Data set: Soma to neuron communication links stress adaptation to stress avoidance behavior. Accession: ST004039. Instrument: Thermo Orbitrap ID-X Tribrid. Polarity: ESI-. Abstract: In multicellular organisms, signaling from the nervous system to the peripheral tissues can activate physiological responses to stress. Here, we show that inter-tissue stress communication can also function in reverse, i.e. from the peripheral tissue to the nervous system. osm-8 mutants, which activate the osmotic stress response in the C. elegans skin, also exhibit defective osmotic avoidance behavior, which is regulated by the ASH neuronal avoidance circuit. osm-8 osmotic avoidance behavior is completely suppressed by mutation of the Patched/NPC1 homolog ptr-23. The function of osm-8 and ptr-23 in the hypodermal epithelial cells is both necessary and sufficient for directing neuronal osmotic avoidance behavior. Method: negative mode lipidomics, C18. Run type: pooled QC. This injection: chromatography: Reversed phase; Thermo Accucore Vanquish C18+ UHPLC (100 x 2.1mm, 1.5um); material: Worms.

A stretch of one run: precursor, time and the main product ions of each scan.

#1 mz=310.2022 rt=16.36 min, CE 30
strong (>30%): 98.0249
medium (5-30%): 101.0118 166.1273 210.1615

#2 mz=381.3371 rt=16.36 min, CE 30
strong (>30%): 52.9000 62.9678

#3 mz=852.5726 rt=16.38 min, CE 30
strong (>30%): 295.2644
medium (5-30%): 272.3353 358.3692 464.3997 492.3096 770.5703

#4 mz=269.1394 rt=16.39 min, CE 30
strong (>30%): 72.9931

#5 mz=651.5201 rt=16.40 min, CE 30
strong (>30%): 68.9723 77.6780 97.0893 150.7405 331.7018

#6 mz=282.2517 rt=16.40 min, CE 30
strong (>30%): 282.2514
medium (5-30%): 101.0226 243.7254 266.9893

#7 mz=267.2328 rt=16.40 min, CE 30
strong (>30%): 267.2329
medium (5-30%): 189.7411

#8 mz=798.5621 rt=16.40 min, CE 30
strong (>30%): 267.2329
medium (5-30%): 281.2496 466.3304 716.5598
weak (<5%): 448.3232

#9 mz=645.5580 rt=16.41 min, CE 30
strong (>30%): 81.4820 93.7226 186.8125 198.2707 228.4015 388.1920

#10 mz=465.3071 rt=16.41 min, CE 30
strong (>30%): 59.0138 405.2885
medium (5-30%): 98.0997 380.0287

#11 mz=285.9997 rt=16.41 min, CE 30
strong (>30%): 59.0138
medium (5-30%): 75.9028 78.0773 191.8507 193.2242 225.9752

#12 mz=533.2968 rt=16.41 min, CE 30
strong (>30%): 59.0140 74.0731 82.9924 154.0539 177.9151 505.0473

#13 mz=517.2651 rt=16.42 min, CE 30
strong (>30%): 59.0139 77.8890 117.9379 154.8814 270.9702 323.7345 421.7628

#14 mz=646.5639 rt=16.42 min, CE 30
strong (>30%): 89.1257 99.1317 107.8976 165.0004 256.0947 381.2490

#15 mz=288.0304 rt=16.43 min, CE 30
strong (>30%): 59.0138
medium (5-30%): 185.9623 203.9729 227.9726

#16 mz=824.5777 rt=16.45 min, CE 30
strong (>30%): 281.2487 742.5745
medium (5-30%): 279.2331 282.2529 293.2489 478.3349 743.5837

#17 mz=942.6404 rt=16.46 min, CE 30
strong (>30%): 141.0169
medium (5-30%): 116.9392 265.8689 267.2360 279.8486

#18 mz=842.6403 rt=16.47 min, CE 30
strong (>30%): 281.2481
medium (5-30%): 140.0120 159.1079 282.2525 728.5643 842.6313

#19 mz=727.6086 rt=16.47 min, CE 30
strong (>30%): 281.2487
medium (5-30%): 255.2323 267.2353 279.2340 295.2647 437.3135 464.3157
weak (<5%): 289.0326 565.3148

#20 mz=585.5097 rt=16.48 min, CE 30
strong (>30%): 61.9885 81.5217 173.9762 174.1722 203.5588

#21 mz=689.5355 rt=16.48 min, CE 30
strong (>30%): 100.9333 105.9742 106.2356 318.4635 480.6262 629.7287

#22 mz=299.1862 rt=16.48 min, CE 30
strong (>30%): 59.0139 67.9696 87.0086 217.0038 299.1903
medium (5-30%): 109.0357 176.8011

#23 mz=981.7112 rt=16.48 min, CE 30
strong (>30%): 981.7109
medium (5-30%): 109.0801
weak (<5%): 145.9007 154.0277 314.9152 343.7868 447.9974 534.2980 540.0743

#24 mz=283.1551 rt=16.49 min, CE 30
strong (>30%): 201.0253

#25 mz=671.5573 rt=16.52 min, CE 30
strong (>30%): 611.5768
medium (5-30%): 253.2181 326.3175 366.3388 368.3527 369.3563 380.3531 381.3568 575.5573 610.5700 612.5835
weak (<5%): 87.9191 175.9656 218.8146 244.1504 250.8131 320.0189 646.4211

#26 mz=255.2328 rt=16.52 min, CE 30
strong (>30%): 255.2325
weak (<5%): 87.0085

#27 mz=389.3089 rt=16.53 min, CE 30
strong (>30%): 59.0138
weak (<5%): 87.0091

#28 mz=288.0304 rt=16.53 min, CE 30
strong (>30%): 59.0138
medium (5-30%): 185.9632 203.9730 227.9731
weak (<5%): 228.9797

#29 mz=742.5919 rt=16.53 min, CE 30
strong (>30%): 279.2329 281.2486
medium (5-30%): 280.2361 480.3459
weak (<5%): 462.3351 478.3298

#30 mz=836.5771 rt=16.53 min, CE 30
strong (>30%): 281.2488 761.6480 762.6428
medium (5-30%): 168.0432 356.8007 754.5673 759.6162

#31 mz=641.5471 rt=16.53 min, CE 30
strong (>30%): 72.9951 94.9973 371.3931 438.8690

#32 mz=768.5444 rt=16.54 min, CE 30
strong (>30%): 100.9335 158.9753
medium (5-30%): 159.0666 307.2638
weak (<5%): 606.5840

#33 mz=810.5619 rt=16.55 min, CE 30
strong (>30%): 281.2485 282.2520 729.5635
medium (5-30%): 464.3153 465.3207

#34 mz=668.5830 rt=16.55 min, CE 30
strong (>30%): 610.5716
medium (5-30%): 253.2166 325.3104 368.3522 380.3541 609.5663 611.5768
weak (<5%): 562.5486

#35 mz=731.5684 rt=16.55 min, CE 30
strong (>30%): 281.2486 282.2520 283.2551
medium (5-30%): 121.0292 284.2578 466.3221 467.3216 731.5712
weak (<5%): 447.3055 448.3078 465.3181 609.5649

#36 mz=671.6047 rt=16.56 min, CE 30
strong (>30%): 611.5774
medium (5-30%): 253.2166 325.3141 326.3157 368.3530 369.3569 380.3523 381.3578 609.5656 610.5721
weak (<5%): 254.2204 575.5571 612.5766

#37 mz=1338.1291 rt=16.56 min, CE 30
strong (>30%): 281.2486 728.5596
medium (5-30%): 282.2523 464.3142
weak (<5%): 729.5650

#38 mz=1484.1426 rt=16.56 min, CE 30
strong (>30%): 281.2486
medium (5-30%): 273.8526 281.2836 282.2535 493.9920 668.9948 728.5607 754.5790
weak (<5%): 177.9069 287.8439

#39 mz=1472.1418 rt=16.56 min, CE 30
strong (>30%): 279.2321 281.2491
medium (5-30%): 280.2374 282.2532 328.8984 645.9573 728.5630 729.5633 742.5804

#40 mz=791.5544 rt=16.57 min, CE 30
strong (>30%): 281.2491
medium (5-30%): 140.0116 144.1150 351.8374 453.8002 728.5602

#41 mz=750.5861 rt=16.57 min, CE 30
strong (>30%): 141.0172
medium (5-30%): 88.0906 139.0076 322.0486

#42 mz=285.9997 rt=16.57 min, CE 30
strong (>30%): 59.0138
medium (5-30%): 57.5123 71.2742 170.4997

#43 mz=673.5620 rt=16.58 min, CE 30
strong (>30%): 83.6249 83.7443 84.4543 88.8812 184.7077 342.4365 613.5882

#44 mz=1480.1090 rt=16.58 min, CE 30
strong (>30%): 281.2486
medium (5-30%): 282.2521 464.3140 728.5588 729.5643

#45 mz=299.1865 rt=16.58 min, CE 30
strong (>30%): 52.0525 59.0141 281.2121 299.1884

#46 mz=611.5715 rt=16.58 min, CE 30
strong (>30%): 611.5738
medium (5-30%): 253.2166 326.3135 368.3514 369.3543 381.3569 563.5474 575.5559 593.5631
weak (<5%): 65.0679 67.9531 67.9845 165.1225 230.0162 267.2566 283.7133 350.3405 367.3453

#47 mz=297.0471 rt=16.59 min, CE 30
strong (>30%): 74.0085 297.0483
medium (5-30%): 264.9845 265.0248

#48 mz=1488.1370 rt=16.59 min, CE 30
strong (>30%): 281.2487
medium (5-30%): 174.2133 282.2537 295.2668 297.2802 728.5522 729.5670 740.2926 758.5698

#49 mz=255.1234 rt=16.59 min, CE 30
strong (>30%): 109.9656 255.1223

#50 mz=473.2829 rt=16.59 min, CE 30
strong (>30%): 59.0138 473.2825
medium (5-30%): 58.0899 62.9330 86.0212 247.2919 421.8349

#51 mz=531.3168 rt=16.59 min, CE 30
strong (>30%): 59.0139 69.2080 205.9925 264.1644
